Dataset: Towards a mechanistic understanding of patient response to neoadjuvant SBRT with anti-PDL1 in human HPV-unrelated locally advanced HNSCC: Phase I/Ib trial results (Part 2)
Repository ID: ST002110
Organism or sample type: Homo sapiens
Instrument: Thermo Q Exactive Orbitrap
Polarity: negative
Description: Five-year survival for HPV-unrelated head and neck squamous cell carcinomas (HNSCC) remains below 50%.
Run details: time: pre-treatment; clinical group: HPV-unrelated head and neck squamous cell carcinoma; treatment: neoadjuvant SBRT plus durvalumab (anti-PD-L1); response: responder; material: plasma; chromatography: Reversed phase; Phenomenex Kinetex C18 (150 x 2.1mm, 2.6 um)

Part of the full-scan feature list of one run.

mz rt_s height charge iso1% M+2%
109.039 104 4.8e5 1 6 -
174.055 104 4.0e5 - - -
91.029 104 3.2e5 1 4 -
97.039 104 3.0e5 - - -
445.125 104 2.9e5 - - -
130.065 104 2.0e5 - - -
224.061 104 4.1e6 2 23 -
212.002 104 1.3e6 - - -
153.018 104 1.2e6 - - -
143.070 104 1.2e6 1 8 -
319.663 104 6.8e5 2 31 -
212.048 104 5.5e5 - - -
427.114 104 4.1e5 1 26 -
225.059 104 2.9e5 - - -
145.086 104 2.9e5 - - -
310.658 104 2.4e5 2 34 -
225.069 104 2.4e5 - - -
124.050 104 2.2e5 - - -
188.951 104 2.2e5 - - -
344.654 104 2.0e5 2 42 -
640.334 104 1.9e5 - - -
443.109 104 1.9e5 - - -
214.045 104 1.8e5 - - -
624.339 105 1.1e6 1 38 -
336.657 105 9.6e5 2 35 -
429.130 105 9.3e5 1 22 -
411.120 105 4.6e5 1 20 -
385.169 105 3.5e5 1 23 -
256.155 105 2.8e5 1 14 -
178.066 105 2.5e5 - - -
215.128 105 1.9e5 - - -
674.321 105 1.8e5 - - -
187.006 105 6.7e7 1 7 4
311.666 105 5.5e6 2 36 -
263.628 105 1.5e6 2 30 -
331.039 105 8.6e5 1 17 -
107.048 105 6.3e5 - - -
254.623 105 5.1e5 2 34 -
158.118 105 3.9e5 - - -
188.006 105 3.2e5 - - -
288.620 105 3.1e5 - - -
79.955 105 2.6e5 - - -
304.153 105 2.5e5 2 32 -
361.050 105 2.4e5 - - -
270.171 105 2.4e5 - - -
528.263 105 2.1e5 - - -
185.074 105 2.1e5 - - -
347.034 105 2.1e5 - - -
157.122 105 1.9e5 - - -
168.988 105 1.2e6 - - -
157.086 105 9.8e5 1 9 -
212.979 105 5.2e5 - - -
280.622 105 3.7e5 2 28 -
200.128 105 2.9e5 - - -
226.017 105 2.4e5 - - -
221.094 105 2.1e5 - - -
317.160 105 1.9e5 - - -
223.110 105 1.8e5 - - -
255.631 106 1.2e6 2 29 -
199.006 106 8.2e5 - - -
174.955 106 7.8e5 1 3 -
202.987 106 3.5e5 - - -
383.153 106 3.4e5 - - -
206.942 106 3.1e5 - - -
215.001 106 2.4e5 - - -
217.002 106 2.2e5 - - -
188.971 106 5.1e5 1 4 -
201.022 106 3.6e5 1 10 -
245.012 106 2.5e5 - - -
328.162 106 1.9e5 - - -
213.032 106 2.7e5 - - -
221.081 107 3.2e5 - - -
464.301 107 2.9e5 1 28 -
159.102 107 2.9e5 - - -
315.099 108 2.6e6 1 16 -
329.114 108 1.4e6 1 18 -
214.144 108 4.6e5 1 11 -
239.077 108 5.8e6 - - -
285.083 108 3.9e6 1 9 6
367.158 108 1.6e6 1 20 -
116.927 108 1.2e6 - - -
275.054 108 6.3e5 - - -
185.117 108 6.1e5 1 11 -
299.044 108 5.9e5 - - -
215.128 108 5.3e5 1 11 -
240.077 108 4.0e5 1 15 5
343.140 109 3.9e5 1 17 -
241.074 109 3.8e5 1 5 -
297.134 109 2.6e5 - - -
277.051 109 2.3e5 - - -
397.205 109 2.0e5 - - -
369.174 109 2.0e5 1 19 -
299.099 110 1.5e6 1 8 6
240.081 110 2.2e5 - - -
146.024 110 2.2e5 1 8 -
448.307 110 5.4e5 1 26 4
115.075 110 2.9e5 1 5 -
507.223 110 2.2e5 1 24 -
239.091 110 2.0e6 1 13 72
228.160 110 7.7e5 1 12 -
